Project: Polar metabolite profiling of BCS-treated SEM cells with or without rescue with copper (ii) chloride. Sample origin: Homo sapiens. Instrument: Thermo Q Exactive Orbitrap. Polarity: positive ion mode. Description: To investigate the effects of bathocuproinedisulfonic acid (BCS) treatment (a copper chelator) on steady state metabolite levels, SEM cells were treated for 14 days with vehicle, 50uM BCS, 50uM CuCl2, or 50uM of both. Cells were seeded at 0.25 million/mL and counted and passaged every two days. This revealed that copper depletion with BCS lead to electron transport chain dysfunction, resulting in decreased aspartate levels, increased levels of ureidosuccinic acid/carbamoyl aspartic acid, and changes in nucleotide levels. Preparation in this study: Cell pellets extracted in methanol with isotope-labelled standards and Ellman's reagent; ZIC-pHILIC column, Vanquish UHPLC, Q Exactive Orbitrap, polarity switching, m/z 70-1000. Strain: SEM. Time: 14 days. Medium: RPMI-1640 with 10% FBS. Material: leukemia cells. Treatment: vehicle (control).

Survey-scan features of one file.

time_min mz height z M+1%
4.36 109.101 9.8e4 - -
4.36 137.096 7.6e4 - -
4.36 144.078 7.0e4 - -
4.39 843.939 3.3e5 - -
4.39 215.102 3.0e5 - -
4.39 90.108 2.6e5 - -
4.39 136.062 2.3e5 - -
4.39 228.232 1.3e5 - -
4.39 117.070 9.9e4 - -
4.39 168.069 7.9e4 - -
4.39 760.953 7.2e4 - -
4.39 73.065 7.0e4 - -
4.41 160.097 1.1e5 - -
4.41 355.064 9.2e4 - -
4.41 272.185 6.5e4 - -
4.41 154.086 6.3e4 - -
4.41 197.153 6.0e4 - -
4.44 125.071 4.1e5 - -
4.44 267.084 1.4e5 - -
4.44 119.085 9.8e4 - -
4.44 277.091 9.5e4 - -
4.44 445.917 8.9e4 - -
4.44 127.112 8.1e4 - -
4.44 213.123 7.4e4 - -
4.44 295.210 7.1e4 - -
4.44 107.070 6.6e4 - -
4.44 227.200 5.9e4 - -
4.46 157.097 6.1e5 - -
4.46 450.585 1.4e5 - -
4.46 179.106 8.3e4 - -
4.46 732.999 7.8e4 - -
4.46 107.386 7.4e4 - -
4.46 131.085 6.5e4 - -
4.46 270.115 6.0e4 - -
4.46 277.200 5.8e4 - -
4.48 157.061 8.7e4 - -
4.48 261.242 8.6e4 - -
4.48 90.218 8.6e4 - -
4.48 388.340 6.8e4 - -
4.48 218.082 5.6e4 - -
4.51 143.107 7.8e4 - -
4.51 870.940 7.3e4 - -
4.51 226.159 7.0e4 - -
4.51 171.101 6.9e4 - -
4.53 450.972 1.1e5 - -
4.53 182.081 9.0e4 - -
4.53 174.112 8.9e4 - -
4.53 228.123 8.2e4 - -
4.53 94.065 6.9e4 - -
4.53 161.107 6.3e4 - -
4.56 158.190 5.2e5 - -
4.56 155.081 3.3e5 - -
4.56 210.134 2.7e5 - -
4.56 218.139 2.2e5 - -
4.56 219.174 1.3e5 - -
4.58 111.055 2.4e5 - -
4.58 311.179 1.0e5 - -
4.58 127.075 5.8e4 - -
4.61 155.034 3.5e5 - -
4.61 173.092 1.2e5 - -
4.63 415.036 2.3e5 - -
4.63 414.058 1.9e5 - -
4.63 413.943 1.4e5 - -
4.63 436.932 1.3e5 - -
4.63 146.117 9.5e4 - -
4.63 217.107 7.8e4 - -
4.63 115.087 6.9e4 - -
4.63 165.091 6.7e4 - -
4.63 159.113 5.8e4 - -
4.65 88.112 7.1e5 - -
4.65 198.087 1.3e5 - -
4.65 410.993 7.7e4 - -
4.65 133.101 6.5e4 - -
4.68 492.985 1.8e5 - -
4.68 369.001 1.7e5 - -
4.68 452.322 1.5e5 - -
4.68 152.071 5.5e4 - -
4.70 245.095 1.8e5 - -
4.70 146.081 9.5e4 - -
4.70 320.045 8.1e4 - -
4.70 286.098 8.0e4 - -
4.70 227.164 7.1e4 - -
4.70 202.017 6.7e4 - -
4.70 130.123 6.1e4 - -
4.70 356.279 5.8e4 - -
4.73 180.065 2.2e5 - -
4.73 162.055 2.0e5 - -
4.73 122.006 1.7e5 - -
4.73 435.938 1.7e5 - -
4.73 192.087 1.1e5 - -
4.73 356.166 6.6e4 - -
4.73 154.086 6.1e4 - -
4.73 145.985 5.9e4 - -
4.73 158.081 5.7e4 - -
4.73 200.055 5.6e4 - -
4.75 173.044 5.4e5 - -
4.75 199.983 3.5e5 - -
4.75 414.050 2.8e5 - -
4.75 90.218 1.3e5 - -
4.75 442.037 9.6e4 - -
